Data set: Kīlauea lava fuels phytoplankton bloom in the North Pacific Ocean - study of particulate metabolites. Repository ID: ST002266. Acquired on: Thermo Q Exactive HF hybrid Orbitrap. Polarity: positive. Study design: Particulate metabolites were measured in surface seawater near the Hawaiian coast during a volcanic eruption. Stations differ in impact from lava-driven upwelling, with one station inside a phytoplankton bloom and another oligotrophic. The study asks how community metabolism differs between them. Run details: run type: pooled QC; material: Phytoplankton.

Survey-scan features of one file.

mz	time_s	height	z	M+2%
321.2425	570	9.7e4	-	-
132.0351	570	6.5e4	-	-
183.0336	570	4.6e4	-	-
244.2635	570	4.6e4	-	-
111.0238	570	4.3e4	-	-
209.5729	570	4.2e4	-	-
211.9884	570	4.0e4	-	-
98.0139	570	3.3e4	-	-
95.0496	571	2.3e5	-	-
190.0581	571	5.5e4	-	-
173.9599	571	3.9e4	-	-
239.1278	571	1.9e5	1	-
274.0895	571	4.9e4	-	-
295.1904	571	4.3e4	-	-
101.7685	571	4.1e4	-	-
134.0964	571	3.2e4	-	-
195.0506	571	3.1e4	-	-
249.1848	572	4.3e4	-	-
143.5621	572	4.2e4	-	-
317.2112	572	3.8e4	-	-
102.0881	573	1.5e5	-	-
122.6185	573	8.7e4	-	-
145.0734	573	7.4e4	-	-
214.2531	573	6.9e4	-	-
139.1034	573	5.9e4	-	-
304.6902	573	3.9e4	-	-
152.0389	573	3.8e4	-	-
147.0741	573	3.5e4	-	-
155.0909	573	3.4e4	-	-
130.1591	573	4.1e4	-	-
181.1223	573	3.4e4	-	-
140.1434	573	3.2e4	-	-
211.1692	574	5.5e4	-	-
181.0413	574	3.7e4	-	-
190.9792	574	3.3e4	-	-
147.0308	575	4.6e5	-	-
333.2057	575	4.3e4	-	-
102.0917	575	1.1e5	-	-
223.0636	575	3.6e4	-	-
118.0473	575	3.4e4	-	-
460.2694	576	4.3e5	1	-
297.2423	576	1.1e5	-	-
119.0857	576	9.7e4	-	-
437.1934	576	8.0e4	-	-
135.0804	576	4.2e4	-	-
345.2270	576	3.5e4	-	-
141.0062	576	4.7e4	-	-
281.1383	577	5.5e4	-	-
258.2791	578	2.0e5	1	-
288.2895	578	1.3e5	-	-
251.1641	578	1.0e5	-	-
179.1259	578	3.7e4	-	-
286.9419	579	1.8e5	-	-
317.2111	579	3.8e4	-	-
119.0857	579	4.5e4	-	-
151.0964	579	3.4e4	-	-
299.2004	579	3.2e4	-	-
95.0496	580	2.1e5	-	-
101.7685	580	4.0e4	-	-
189.0646	580	3.3e4	-	-
140.0149	580	1.0e5	-	-
310.8623	580	4.1e4	-	-
244.2635	581	4.1e4	-	-
90.0089	581	4.0e4	-	-
99.0141	581	3.8e4	-	-
293.2109	581	1.7e5	1	-
102.0880	581	1.5e5	-	-
257.1534	581	4.1e4	-	-
220.0788	581	3.9e4	-	-
115.0949	581	3.2e4	-	-
213.0183	581	3.1e4	-	-
275.1639	582	4.5e4	-	-
273.1849	582	4.2e4	-	-
233.1899	582	6.5e4	-	-
141.0063	582	5.4e4	-	-
282.2061	582	4.2e4	-	-
343.7718	583	3.2e4	-	-
209.0426	583	2.9e5	-	-
325.2008	584	8.0e4	-	-
711.0690	584	3.2e4	-	-
169.9975	584	3.2e4	-	-
129.5550	584	8.9e4	-	-
274.9930	584	8.0e4	-	-
288.9389	584	6.4e4	-	-
102.0913	585	9.9e4	-	-
130.0080	585	1.7e5	-	-
101.9798	586	1.8e5	-	-
214.2530	586	9.8e4	-	-
122.4757	586	9.5e4	-	-
149.0597	586	9.4e4	-	-
144.8900	586	9.0e4	-	-
138.9314	586	7.3e4	-	-
213.9241	586	7.1e4	-	-
109.9595	586	6.7e4	-	-
166.8990	586	5.2e4	-	-
146.8862	586	3.8e4	-	-
92.5228	587	3.4e4	-	-
193.0625	587	3.3e4	-	-
99.9878	587	3.1e4	-	-
99.0140	587	4.6e4	-	-
304.2845	588	8.9e4	-	-
293.2110	588	1.9e5	1	-
111.0238	588	3.9e4	-	-
253.2164	588	3.1e4	-	-
95.0443	589	3.2e5	-	-
249.1848	589	3.7e4	-	-
171.0994	590	4.2e4	-	-
304.6902	590	3.6e4	-	-
124.0426	591	9.5e4	-	-
163.0014	591	4.4e4	-	-
313.2362	591	3.8e4	-	-
275.2005	591	3.6e4	-	-
265.2161	591	3.2e4	-	-
184.9330	591	3.2e4	-	-
267.1953	592	4.8e4	-	-
209.1536	592	3.9e4	-	-
280.1907	593	2.2e5	1	-
179.1430	593	4.1e4	-	-
234.1619	593	3.8e4	-	-
101.7685	593	3.3e4	-	-
267.1719	594	4.4e4	-	-
90.0087	594	3.7e4	-	-
102.0880	594	2.1e5	-	-
130.0080	594	1.6e5	-	-
101.9845	594	7.8e4	-	-
214.2523	594	6.1e4	-	-
157.9875	594	4.4e4	-	-
102.0890	595	1.6e5	-	-
122.6183	595	1.2e5	-	-
145.0736	595	1.1e5	-	-
144.8898	595	9.6e4	-	-
122.4754	595	9.0e4	-	-
167.1259	595	6.0e4	-	-
138.9331	595	6.0e4	-	-
147.0738	595	5.0e4	-	-
146.8863	595	3.8e4	-	-
200.2009	595	7.9e4	-	-
155.0915	595	4.3e4	-	-
99.0141	595	3.9e4	-	-
129.5357	596	4.3e4	-	-
257.2111	596	3.5e4	-	-
168.9985	596	3.2e4	-	-
95.0496	596	1.6e5	-	-
90.0088	596	4.3e4	-	-
141.0063	597	5.2e4	-	-
131.5336	597	5.7e5	-	-
101.9794	597	1.5e5	-	-
132.0350	597	6.9e4	-	-
303.8836	597	3.9e4	-	-
170.4692	597	3.7e4	-	-
154.8882	597	3.4e4	-	-
95.0496	597	2.0e5	-	-
349.2136	597	3.6e4	-	-
102.0881	598	1.8e5	-	-
214.2550	598	8.3e4	-	-
110.0808	598	7.9e4	-	-
139.1036	598	7.6e4	-	-
92.5228	598	3.2e4	-	-
115.0157	598	3.1e4	-	-
277.1798	599	9.7e4	-	-
295.1903	599	8.7e4	-	-
144.8918	599	5.0e4	-	-
211.9883	599	4.5e4	-	-
109.9607	599	4.3e4	-	-
223.0126	599	3.3e4	-	-
101.9807	599	1.9e5	-	-
102.0914	599	1.4e5	-	-
122.4768	599	1.1e5	-	-
166.9008	599	4.2e4	-	-
90.0088	599	4.0e4	-	-
154.8898	599	3.3e4	-	-
366.2406	600	4.2e4	-	-
211.0038	600	3.6e4	-	-
274.0894	600	3.6e4	-	-
209.5729	600	3.5e4	-	-
226.9910	600	3.4e4	-	-
237.1483	600	4.3e4	-	-
132.0352	601	5.4e4	-	-
189.0647	601	4.1e4	-	-
177.4970	601	3.7e4	-	-
181.0714	601	3.5e4	-	-
102.3009	601	3.2e4	-	-
295.2268	602	5.6e4	-	-
331.2032	602	4.9e4	-	-
274.0353	602	4.0e4	-	-
193.0625	602	3.6e4	-	-
315.1954	602	9.9e4	-	-
302.3052	603	2.3e5	-	-
99.0141	603	4.8e4	-	-
119.0855	603	3.1e4	-	-
105.0450	604	8.5e4	-	-
290.9635	604	3.3e4	-	-
121.1014	604	3.2e4	-	-
332.2033	604	3.9e4	-	-
139.1053	605	3.5e4	-	-
279.1590	605	3.8e5	1	-
190.0498	605	1.4e5	-	-
145.0754	605	4.4e4	-	-
144.8902	606	7.0e4	-	-
137.0597	607	3.1e4	-	-
269.2110	607	6.4e5	1	-
155.1065	607	2.2e5	-	-
251.2004	607	1.7e5	-	-
223.2055	607	1.6e5	1	-
291.1931	607	5.5e4	-	-
112.0374	607	4.1e4	-	-
215.6223	607	3.9e4	-	-
119.0854	607	3.4e4	-	-
392.2874	607	3.1e4	-	-
102.0916	608	9.9e4	-	-
90.0089	608	3.7e4	-	-
255.2317	608	5.6e4	-	-
331.2031	608	4.4e4	-	-
334.8715	608	4.1e4	-	-
151.1117	609	3.2e4	-	-
274.0895	610	3.5e4	-	-
101.9808	610	7.0e4	-	-
113.5176	610	4.1e4	-	-
92.0374	611	3.0e5	-	-
342.1915	611	4.3e4	-	-
239.1641	611	3.4e4	-	-
119.0856	611	3.2e4	-	-
258.2792	612	1.7e5	1	-
325.2373	613	1.5e5	-	-
317.9396	613	6.7e4	-	-
307.2266	613	4.8e4	-	-
366.2404	613	3.9e4	-	-
193.0626	613	3.1e4	-	-
147.0439	615	1.7e5	-	-
203.1066	615	5.5e4	-	-
219.6066	615	4.9e4	-	-
221.1171	615	2.9e5	1	-
165.0546	615	1.1e5	-	-
259.1693	615	8.6e4	-	-
240.1200	615	6.4e4	-	-
213.9251	616	8.3e4	3	-
145.0755	616	6.3e4	-	-
139.1054	616	4.9e4	-	-
258.2428	616	4.7e4	-	-
110.0820	616	4.0e4	-	-
102.3009	616	3.4e4	-	-
102.0889	617	1.8e5	-	-
122.6192	617	1.1e5	-	-
214.2524	617	7.6e4	-	-
110.0803	617	7.3e4	-	-
139.1031	617	7.2e4	-	-
126.5422	617	5.7e4	-	-
167.1274	617	5.1e4	-	-
147.0730	617	4.1e4	-	-
134.0964	617	3.1e4	-	-
101.9799	617	2.2e5	-	-
102.0875	617	1.5e5	-	-
122.4759	617	1.2e5	-	-
144.8903	617	1.1e5	-	-
145.0727	617	9.8e4	-	-
109.9595	617	9.1e4	-	-
138.9316	617	8.2e4	-	-
166.8992	617	5.6e4	-	-
185.9645	617	4.4e4	-	-
154.8886	617	4.3e4	-	-
399.2506	618	9.4e4	-	-
715.0633	618	3.5e4	-	-
400.7708	618	3.2e4	-	-
92.0374	619	2.9e5	-	-
322.2950	619	6.2e4	-	-
261.2424	620	5.7e4	-	-
327.2506	620	4.4e4	-	-
133.5300	620	3.2e4	-	-
305.2686	620	5.1e4	-	-
90.0087	620	3.8e4	-	-
112.0375	620	3.1e4	-	-
184.0372	620	8.8e4	-	-
101.7685	620	3.4e4	-	-
199.1693	620	3.1e4	-	-
95.0443	621	3.2e5	-	-
163.0753	621	8.9e4	-	-
343.1538	621	4.6e4	-	-
184.9331	621	3.2e4	-	-
312.2532	622	3.3e4	-	-
119.0857	622	3.2e4	-	-
220.0796	623	8.3e4	-	-
301.2161	623	3.8e4	-	-
95.0496	624	1.4e5	-	-
293.1746	624	1.1e5	-	-
181.9881	624	3.5e4	-	-
99.0142	624	4.7e4	-	-
271.2267	624	1.9e5	1	-
167.1066	625	4.0e4	-	-
293.2100	625	3.2e4	-	-
101.9809	626	6.5e4	-	-
181.0714	626	3.3e4	-	-
272.2583	626	3.1e4	-	-
102.0893	626	8.7e4	-	-
115.0157	626	3.4e4	-	-
101.9798	627	1.6e5	-	-
219.1742	627	4.2e4	-	-
260.9354	627	3.1e4	-	-
102.0877	627	8.3e4	-	-
141.0064	627	4.8e4	-	-
124.5437	628	4.1e5	-	-
102.0917	628	1.0e5	-	-
90.0088	628	3.8e4	-	-
249.1849	629	2.6e5	1	-
130.0080	629	1.3e5	-	-
113.5176	629	3.4e4	-	-
113.1075	629	3.1e4	-	-
242.2841	630	2.1e5	1	-
267.9175	630	3.9e4	-	-
235.1692	630	6.3e5	1	-
321.2423	630	2.1e5	1	-
183.9448	630	4.7e4	-	-
143.0484	630	3.3e4	-	-
336.8686	631	3.6e4	-	-
156.9840	632	7.3e5	-	-
90.0088	632	4.8e4	-	-
268.8813	633	5.8e4	-	-
317.2109	633	3.6e4	-	-
220.0794	634	9.0e4	-	-
327.0780	634	4.7e5	1	-
155.1066	634	4.1e4	-	-
95.0496	635	1.3e5	-	-
326.1965	635	1.1e5	-	-
99.0141	635	4.2e4	-	-
372.1357	635	3.3e4	-	-
311.9046	635	5.1e4	-	-
114.0916	636	3.8e5	-	-
102.3009	637	5.1e4	-	-
122.1974	637	3.6e4	-	-
145.4342	637	3.6e4	-	-
321.2423	637	1.3e5	1	-
299.3056	638	5.2e4	-	-
110.0819	638	3.2e4	-	-
131.5336	638	4.5e5	-	-
92.0374	638	3.2e5	-	-
102.0878	638	1.1e5	-	-
145.0729	638	6.1e4	-	-
110.0803	638	4.2e4	-	-
246.9543	638	4.2e4	-	-
239.2005	639	4.2e4	-	-
166.8991	639	3.7e4	-	-
181.0714	639	3.2e4	-	-
125.0452	640	6.4e4	-	-
388.2117	641	6.2e4	-	-
90.0086	641	4.1e4	-	-
163.0753	641	5.5e5	1	-
365.1360	641	2.1e5	1	-
105.0338	641	9.0e4	-	-
343.1539	641	2.4e5	1	-
360.1804	641	1.8e5	1	-
226.9911	642	3.5e4	-	-
167.1260	642	3.1e4	-	-
124.5437	643	4.3e5	-	-
330.3365	643	4.1e4	-	-
131.5335	643	5.1e5	-	-
130.5334	643	4.5e5	-	-
102.0915	643	1.2e5	-	-
277.1796	643	8.2e4	-	-
141.0063	643	4.7e4	-	-
114.0916	644	3.9e5	-	-
132.0352	644	6.0e4	-	-
279.1590	644	2.9e5	1	-
220.0790	644	1.0e5	-	-
196.5494	644	5.8e4	-	-
180.5741	644	4.9e4	-	-
262.0495	644	3.1e4	-	-
103.9558	645	2.7e5	-	-
131.0350	645	6.5e4	-	-
90.0088	645	3.8e4	-	-
205.0859	645	3.5e4	-	-
211.9885	645	3.3e4	-	-
100.1125	645	1.8e5	-	-
182.0273	645	3.2e4	-	-
475.2974	646	5.5e4	-	-
336.3106	646	3.3e4	-	-
319.9365	646	4.9e4	-	-
319.2842	646	3.5e4	-	-
90.0086	646	3.2e4	-	-
95.0496	647	1.6e5	-	-
273.1847	647	3.8e4	-	-
275.2580	647	6.7e4	-	-
195.0315	647	5.2e4	-	-
142.0038	648	4.6e4	-	-
92.5227	648	3.5e4	-	-
190.0581	648	3.9e4	-	-
174.0335	649	8.7e4	-	-
209.5728	649	3.8e4	-	-
343.7718	649	3.2e4	-	-
124.0432	649	9.2e4	-	-
202.0034	649	7.3e4	-	-
115.0949	649	4.0e4	-	-
143.0604	650	2.9e5	-	-
99.0141	650	5.7e4	-	-
209.0365	650	5.3e4	-	-
419.8077	650	3.1e4	-	-
92.0374	650	3.1e5	-	-
326.8400	650	1.2e5	-	-
337.8569	650	4.8e4	-	-
131.5335	651	4.0e5	-	-
101.9798	651	1.2e5	-	-
370.2949	651	4.0e4	-	-
